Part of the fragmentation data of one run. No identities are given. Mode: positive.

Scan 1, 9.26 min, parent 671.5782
671.5843   1000
611.2523   16
559.4532   10
383.2949   13
369.3760   28
369.3476   128
367.3405   8
356.0717   20
303.2533   64
285.2408   106
267.0007   18
259.2431   14
257.2234   7
229.1924   10

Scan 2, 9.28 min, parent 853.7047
853.7036   1000
818.6633   23
802.6273   13
793.5464   28
768.6249   10
763.5172   28
659.6728   26
659.6471   93
659.5482   9
658.6546   24
597.4709   13
577.5173   32
551.4948   18
285.2178   6
259.2087   18
217.0172   22
184.0733   29
59.0641   29

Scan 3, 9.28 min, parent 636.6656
636.6605   1000
618.6537   297
616.6944   8
368.4023   12
368.3876   57
296.3244   7
286.3099   48
268.2996   266

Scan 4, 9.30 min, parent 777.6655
777.6555   1000
759.6230   66
460.3796   51
256.2169   26
184.0725   43

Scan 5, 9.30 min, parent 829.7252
829.7181   1000
812.6389   48
811.7116   92
770.4822   70
646.5172   34
646.4760   26
602.5352   25
573.4940   61
573.4767   71
551.5195   106
551.4941   77
549.4057   63
529.3979   31
525.3810   31
317.2646   24
261.2297   63
243.2088   32
184.0721   52

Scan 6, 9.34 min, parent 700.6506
700.6551   1000
698.4379   18
640.3891   9
602.5510   11
602.5179   214
580.5510   24
580.5320   104
426.3599   10
369.3510   20
120.9647   10

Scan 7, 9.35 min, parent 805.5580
805.5536   1000
787.6847   9
787.5945   15
787.5580   9
746.4952   17
746.4698   142
745.6102   72
745.4820   35
622.4871   129
621.5112   16
611.1829   62
511.1276   14
475.3244   7
474.3392   14
467.4260   20
184.0781   29

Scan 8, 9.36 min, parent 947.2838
947.2977   1000
917.0972   57
753.0298   51
621.4760   93
59.0705   86
59.0616   74

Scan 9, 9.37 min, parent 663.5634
663.5679   717
607.3853   447
551.3550   121
551.3228   257
495.2819   34
495.2658   271
439.1999   43
369.3511   1000
295.2275   225
277.2171   269
179.1442   28
165.1624   26
147.1208   37

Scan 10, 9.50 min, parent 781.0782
781.0876   256
745.6138   187
720.9280   98
597.4850   134
587.0489   1000
393.0354   54
151.0751   22

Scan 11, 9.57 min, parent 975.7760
975.7693   1000
917.6920   31
915.7167   84
915.5823   28
915.5102   56
890.6883   46
875.6286   27
817.5870   62
805.6236   35
781.6233   225
781.5532   60
599.5198   38
59.0660   32

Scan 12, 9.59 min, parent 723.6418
723.6318   1000
663.4577   27
663.4395   13
625.5080   39
608.5405   179
607.3997   64
495.2615   35
59.0696   20
59.0625   25

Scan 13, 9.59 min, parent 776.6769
776.6674   1000
769.6183   41
759.6548   36
758.7386   212
741.6376   45
716.4677   239
575.4991   356
561.4805   39
547.4653   100
535.4602   42
521.4584   45
505.4235   48
503.4112   169
502.4973   124
479.4144   111
477.4062   43
264.2641   101
184.0730   36

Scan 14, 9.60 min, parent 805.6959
805.6987   1000
787.6719   166
787.5848   151
746.5128   51
746.4764   75
745.6160   137
622.4840   67
621.4803   56
601.5235   46
575.4966   75
573.4934   185
547.4767   102
545.4537   66
519.4410   151
517.4254   60
493.4262   178
491.4124   109
59.0628   55

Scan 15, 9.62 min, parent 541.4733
541.4739   1000
403.3288   33
311.2786   118
203.1778   95
172.1212   44
143.0867   80
137.1307   78
135.1102   39
133.0993   77
121.0992   37
119.0888   55
95.0860   65
81.0769   30
81.0703   30

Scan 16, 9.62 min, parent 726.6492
726.6554   1000
667.4733   44
565.5164   65
537.4924   197
532.2607   10
509.4875   38
509.4574   105
481.9890   37
481.4221   129
467.4068   287
453.4242   18
453.3914   433
451.9644   18
439.3821   84
439.3632   18
221.0472   25

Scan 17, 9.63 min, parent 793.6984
793.6946   1000
763.5273   39
733.5814   56
604.5248   38
578.5086   82
577.5075   81
576.5078   42
575.4875   67
548.4809   48
547.4639   57
523.4517   42
522.4540   54
520.4339   57
519.4388   46
496.4337   78
495.4302   105
494.4248   54
492.4134   42

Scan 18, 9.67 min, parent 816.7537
814.1094   37
799.6788   398
781.6671   69
601.5175   197
599.5020   617
575.5010   37
573.4866   254
571.4702   293
547.4703   130
545.4559   386
543.4376   116
521.4551   474
519.4400   1000
517.4242   213
337.2743   23
263.2373   38
261.2200   47

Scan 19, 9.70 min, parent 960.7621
960.7612   1000
957.6378   21
943.7967   58
943.7449   95
925.8084   67
925.7791   77
925.7090   40
921.7191   59
921.6930   55
900.7482   63
900.5209   20
651.5296   34
649.5215   396
625.5067   25
601.5179   110
599.4968   20
339.2888   46
323.0908   28

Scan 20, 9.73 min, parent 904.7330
904.7316   1000
901.8879   26
901.6518   26
887.7154   26
886.8164   26
863.5729   26
844.7291   51
822.6595   84
649.5250   22
645.4854   30
623.4805   22
609.4764   54
605.4990   54
599.4934   43
559.4773   101
559.4620   34
325.2739   16
311.2478   15

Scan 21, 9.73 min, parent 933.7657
933.7617   1000
873.7149   12
850.5749   12
848.7361   18
848.6797   570
359.1498   35
59.0638   85

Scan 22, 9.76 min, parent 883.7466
883.7437   1000
868.7524   11
866.6974   9
851.7079   26
833.6974   19
763.5115   8
599.5035   39
597.4827   173
576.5169   7
575.4979   12
573.4865   190
571.4699   174
523.4456   11
335.2641   10
311.2567   13
261.2225   14
237.2251   9
59.0646   65

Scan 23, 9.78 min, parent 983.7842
983.7866   1000
925.7231   54
925.6978   20
923.7275   74
923.6973   89
923.6605   23
923.6340   12
898.6926   253
822.6578   10
821.5031   13
789.6089   33
647.4945   27
601.5068   14
597.4763   23
337.2669   11
195.0381   16
88.0761   18
59.0644   25

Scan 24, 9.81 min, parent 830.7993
813.6925   458
795.6880   100
599.5021   314
587.5027   128
585.4832   263
573.4859   306
571.4704   557
561.4871   186
559.4723   650
557.4537   98
550.5579   106
548.5399   197
547.4692   149
545.4528   230
535.4714   750
533.4552   1000
531.4398   124
261.2219   81

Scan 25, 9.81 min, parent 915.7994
912.8883   54
898.7397   315
873.6945   1000
797.6853   40
619.4641   71
616.4890   49
606.5419   170
605.5334   300
604.5292   593
603.5221   469
602.5194   332
601.5089   94
599.5106   51
595.4701   59
593.4601   52
578.5107   56
577.5065   42
571.4695   51

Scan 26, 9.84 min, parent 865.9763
851.7086   406
848.7363   93
848.6943   69
592.4979   97
591.4752   77
590.4944   135
583.4714   134
580.5277   244
579.5272   357
578.5158   1000
577.5084   767
576.5016   491
575.4968   210
568.4886   114
552.4929   205
551.4960   159
550.4865   345
548.4789   102

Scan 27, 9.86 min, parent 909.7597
909.7615   1000
899.7037   316
896.8302   15
892.6972   9
891.7239   12
824.6829   127
621.5236   7
621.4807   18
619.4721   20
604.5380   10
601.5155   8
599.5011   10
597.4842   16
575.5001   9
59.0640   57

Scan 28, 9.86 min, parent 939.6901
939.6762   1000
923.7049   203
922.7650   39
922.7390   25
879.6307   23
641.5146   19
640.5081   21
639.5029   31
630.5570   25
628.5494   53
628.5291   62
627.5353   61
626.5233   24
604.5396   136
603.5333   56
602.5213   75
601.5151   27
578.5249   48

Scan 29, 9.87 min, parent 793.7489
604.5374   82
578.5216   548
577.5179   184
576.5058   754
575.5018   273
550.4900   149
549.4861   83
548.4736   624
547.4695   262
524.4738   67
522.4592   289
521.4534   159
520.4427   1000
519.4395   483
496.4428   884
495.4392   545
494.4273   346
493.4243   205

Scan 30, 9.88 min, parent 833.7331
833.7241   1000
823.6766   581
816.7147   29
815.6791   22
707.5013   31
601.5165   45
595.4739   24
578.5049   16
576.4992   24
575.4948   23
569.4558   39
547.4719   36
543.4629   19
543.4338   40
541.4233   19
533.4523   21
521.4510   30
59.0655   38

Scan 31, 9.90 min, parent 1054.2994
1054.2943   1000
1021.2432   12
973.7360   11
973.7146   38
860.0194   16
666.0044   31
577.1205   41
503.1071   95
429.1073   20
429.0874   59
415.0489   18
355.0667   122
341.0144   35
295.0940   12
281.0509   104
221.0850   34
185.0731   25
184.0723   34

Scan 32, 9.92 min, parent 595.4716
595.4722   1000
401.1962   521
289.0689   198
131.0859   25
79.0556   29

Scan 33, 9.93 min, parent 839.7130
839.7050   1000
821.7097   29
792.5551   65
792.5305   54
774.5784   28
774.5344   124
762.4979   108
611.6061   25
610.6053   25
597.5069   37
597.4891   31
559.5645   45
557.5506   27
265.2702   29
264.2704   52
263.2557   46
262.2524   53
184.0719   33

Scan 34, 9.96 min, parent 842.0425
827.7058   1000
824.0422   288
824.0049   230
648.0386   153
630.0196   378
629.9912   453
629.0209   201
628.9819   251
561.5620   143
560.5729   285
552.5115   189
547.4716   141
453.9821   384
287.2320   102
265.2689   163
263.2587   98
184.0794   272
161.1313   127

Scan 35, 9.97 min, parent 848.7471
848.7458   1000
831.7233   102
603.5131   55
602.5113   49
601.5062   47
578.5108   16
577.4999   47
576.4958   61
575.4904   59
574.4836   65
573.4791   35
553.5049   29
552.4949   44
551.4862   91
550.4818   123
549.4786   96
548.4742   49
547.4677   27

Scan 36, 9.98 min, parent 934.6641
934.6744   1000
876.7110   564
853.7249   218
849.6888   426
601.5155   174
599.4994   869
597.5990   71
597.4873   253
575.4982   485
573.4839   967
571.4693   379
525.4555   45
337.2740   90
311.2594   73
263.2363   122
261.2231   61
245.2258   72
237.2200   52

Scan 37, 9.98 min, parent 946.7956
946.7836   1000
943.7732   5
929.7570   138
911.7540   11
651.5335   51
649.5186   207
647.5057   17
626.5210   6
625.5135   17
624.5141   10
623.5070   10
601.5146   10
600.5059   8
599.5030   125
597.4868   47
337.2753   13
313.2517   10
295.2419   5

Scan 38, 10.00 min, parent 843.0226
825.6832   546
630.9938   795
603.5367   259
600.5107   207
597.4813   516
579.5283   203
577.5159   660
575.5024   405
560.5501   1000
551.5003   397
550.5566   198
547.4670   536
543.4273   197
533.4816   293
533.4609   390
509.4610   381
393.0367   167
184.0701   344

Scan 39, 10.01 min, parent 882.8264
875.7059   353
865.7246   273
864.8148   175
623.5022   263
601.5103   41
599.5051   40
597.4858   99
595.4709   58
589.5148   46
587.4995   66
585.4857   195
563.5032   71
561.4855   1000
337.2730   58
299.2591   43
287.2354   70
269.2272   44
203.1800   40

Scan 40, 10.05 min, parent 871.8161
868.9882   56
854.7284   693
836.7178   114
602.5192   68
600.5045   252
599.5002   125
598.4896   786
597.4858   375
578.5206   90
576.5044   1000
575.5017   574
574.4896   715
573.4860   391
572.4737   147
571.4716   80
337.2732   56
313.2736   59
261.2213   91

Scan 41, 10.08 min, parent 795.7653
778.6971   38
606.5542   35
578.5195   521
577.5168   172
552.5031   84
551.4984   36
550.4892   732
549.4854   347
524.4731   430
523.4697   206
522.4586   1000
521.4550   509
496.4434   655
495.4393   418
494.4255   50

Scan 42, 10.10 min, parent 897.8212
894.9199   78
880.7433   1000
862.7314   119
626.5203   201
625.5160   83
624.5045   257
623.5010   103
604.5344   117
602.5204   904
601.5165   460
600.5044   894
599.5010   446
598.4897   744
597.4855   371
576.5051   604
575.5014   339
574.4869   102
550.4880   96

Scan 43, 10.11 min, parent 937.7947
937.7922   1000
934.8077   6
852.7110   286
825.6905   8
576.4980   7
59.0646   57

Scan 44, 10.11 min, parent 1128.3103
1128.3165   1000
1111.2678   19
651.1588   7
503.1123   70
429.0859   217
415.0418   17
355.0687   178
341.0142   16
326.9678   5
295.0934   24
281.0481   51
221.0842   32

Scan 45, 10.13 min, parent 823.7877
806.7198   89
580.5231   80
579.5218   92
578.5103   481
577.5085   559
576.5065   225
575.4957   70
552.4952   260
551.4924   281
550.4809   680
549.4762   1000
548.4745   359
547.4717   128
526.4781   428
525.4757   548
524.4706   552
523.4645   296
522.4570   153

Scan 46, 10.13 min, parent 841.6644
841.6725   1000
823.7100   28
585.5886   48
585.5709   107
578.5159   95
577.5198   95
576.5015   24
563.5028   35
550.4838   93
524.4755   68
264.2751   80

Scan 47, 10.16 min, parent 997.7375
980.7863   75
877.7408   138
652.5387   238
651.5317   290
650.5228   210
649.5167   646
625.5164   883
623.5005   320
601.5169   1000
599.4949   143
575.5000   832
573.4936   106
339.2903   126
337.2776   114
313.2543   131
269.2267   93
265.2597   66
195.0367   232

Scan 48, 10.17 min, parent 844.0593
630.9984   309
587.5823   298
586.5826   595
538.4784   285
265.2711   1000
264.2692   200
263.2623   797
184.0741   964

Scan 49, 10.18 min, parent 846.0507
844.0529   129
829.7299   179
811.7161   88
603.5413   33
601.5200   384
600.5110   54
578.5178   32
577.5200   73
575.4998   845
573.4877   1000
551.5353   52
551.5052   78
549.4866   958
548.4769   62
547.4688   455
546.4617   62
313.2777   39
233.1917   61

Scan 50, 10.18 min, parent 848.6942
831.7282   269
603.5251   276
602.5223   213
601.5185   57
579.5284   56
578.5217   64
577.5079   624
576.5043   594
575.4941   1000
574.4897   802
573.4886   201
553.5090   99
552.5052   93
551.4937   794
550.4895   813
549.4813   567
548.4730   310
547.4717   88

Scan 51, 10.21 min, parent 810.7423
810.7411   1000
630.6148   151
565.5057   86
564.5077   112
563.4964   84
551.4965   153
550.4913   133
539.5017   63
538.4947   109
537.4696   151
536.4814   140
535.4763   82
511.4745   149
511.4435   64
510.4654   138
510.4571   68
509.4509   74
184.0733   884

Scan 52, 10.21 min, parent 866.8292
866.8310   1000
864.0725   6
863.9647   13
857.7374   30
612.6061   29
602.5227   7
586.5953   155
584.5807   20
578.5107   13
577.5222   29
551.5100   15
544.5115   6
364.3624   24
264.2689   140
262.2509   26
250.2568   6
236.2365   12

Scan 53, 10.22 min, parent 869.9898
866.7220   89
613.4702   150
599.4985   148
599.4813   74
589.6058   293
589.4712   220
588.5956   1000
588.5640   73
587.6086   183
587.5925   220
586.5749   219
266.2808   49
266.2675   148
265.2676   654
264.2888   246
264.2689   393
262.2541   440
250.2510   191

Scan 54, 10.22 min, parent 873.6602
870.9980   40
856.7451   504
855.7416   51
838.7332   63
602.5195   184
601.5168   101
600.5051   848
599.5017   520
578.5203   213
577.5174   141
576.5049   1000
575.5020   712
574.4896   300
573.4863   188
337.2737   21
313.2734   29
263.2367   45
261.2206   27

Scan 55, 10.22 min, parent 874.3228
870.9993   22
856.7454   362
838.7357   44
602.5195   143
601.5168   72
600.5064   740
599.5016   327
578.5211   178
577.5162   111
576.5057   1000
575.5026   517
574.4891   245
573.4857   118
263.2371   33
261.2218   20

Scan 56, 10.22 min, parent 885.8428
868.7474   323
867.8364   641
629.5101   107
626.5214   145
625.5151   111
612.5071   179
600.5089   342
599.4945   160
588.5066   107
586.4870   166
577.5152   89
576.5062   389
575.5039   181
564.5072   1000
563.5027   623
288.2401   108
287.2361   96
264.2700   116

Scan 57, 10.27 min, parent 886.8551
883.9656   21
869.7579   262
851.7471   27
615.5345   28
603.5340   30
601.5178   685
599.5018   308
591.5327   35
589.5175   1000
587.5021   688
263.2377   31

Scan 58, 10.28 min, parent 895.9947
892.7383   1000
860.7137   138
830.6528   145
621.5369   71
615.6171   145
614.6140   147
599.4984   92
597.4780   89
580.5466   205
580.5254   140
579.5242   413
578.5201   216
577.5234   177
576.5153   104
549.4881   74
264.2546   77
263.2570   92
262.2527   82

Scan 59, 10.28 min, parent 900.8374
897.9299   60
883.7650   873
865.7513   112
627.5250   258
626.5204   198
625.5186   50
605.5404   406
604.5373   391
603.5256   913
602.5217   743
601.5117   1000
600.5061   718
599.4999   278
598.4894   69
579.5231   44
577.5107   180
576.5067   186
575.5004   79

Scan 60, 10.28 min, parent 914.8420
897.7671   258
829.6968   128
634.6367   174
633.6309   142
632.6325   161
627.5363   144
627.5154   163
626.5193   269
617.5551   135
605.5396   350
604.5385   352
603.5225   996
602.5236   847
601.5113   1000
600.5021   650
599.5003   125
577.5065   197
576.4993   173

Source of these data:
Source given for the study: Homo sapiens/Rattus norvegicus
Method: QTOF positive mode
Study: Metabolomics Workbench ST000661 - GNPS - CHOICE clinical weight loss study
